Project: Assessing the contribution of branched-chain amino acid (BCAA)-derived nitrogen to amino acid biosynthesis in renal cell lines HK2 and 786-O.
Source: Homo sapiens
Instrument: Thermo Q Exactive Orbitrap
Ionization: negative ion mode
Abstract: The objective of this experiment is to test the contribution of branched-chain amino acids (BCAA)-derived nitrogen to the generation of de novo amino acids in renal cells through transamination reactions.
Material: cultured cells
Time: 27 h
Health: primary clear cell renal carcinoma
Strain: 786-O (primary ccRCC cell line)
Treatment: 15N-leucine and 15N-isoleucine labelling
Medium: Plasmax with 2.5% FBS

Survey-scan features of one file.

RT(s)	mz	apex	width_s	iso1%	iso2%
1055	746.742	3.9e5	6	-	-
1055	183.983	3.8e5	9	-	-
1055	264.907	3.8e5	19	-	-
1055	609.789	3.6e5	6	-	-
1055	128.980	2.7e5	12	-	-
1055	100.990	2.5e5	13	-	-
1055	100.219	2.0e5	13	-	-
1055	158.988	1.3e5	15	-	-
1055	140.981	1.1e5	13	-	-
1057	397.859	6.3e5	17	-	-
1057	726.746	5.6e5	10	33	-
1057	100.989	5.4e5	18	-	-
1057	662.773	4.7e5	8	-	-
1057	168.961	4.7e5	22	-	-
1057	274.925	2.8e5	12	-	-
1057	165.973	2.8e5	14	-	-
1057	91.996	7.0e4	23	-	-
1058	567.800	7.9e5	9	-	-
1058	461.836	7.3e5	9	-	-
1058	640.777	6.2e5	8	-	-
1058	99.006	4.5e5	19	-	-
1058	409.356	4.1e5	13	-	-
1058	681.751	3.5e5	7	-	-
1058	670.758	3.4e5	14	-	-
1058	293.919	3.4e5	14	-	-
1058	228.969	2.9e5	5	-	-
1058	124.983	2.8e5	14	-	-
1058	196.935	2.6e5	45	-	-
1058	712.750	2.3e5	10	-	-
1058	163.017	7.7e4	16	-	-
1059	359.869	7.2e5	12	-	-
1059	575.786	4.9e5	7	-	-
1059	302.890	4.6e5	10	-	-
1059	312.894	3.9e5	17	-	-
1059	432.872	3.5e5	10	-	-
1059	166.949	2.9e5	22	-	-
1059	701.746	2.7e5	4	-	-
1059	617.775	2.5e5	7	-	-
1059	648.766	2.4e5	8	-	-
1059	418.857	2.3e5	13	-	-
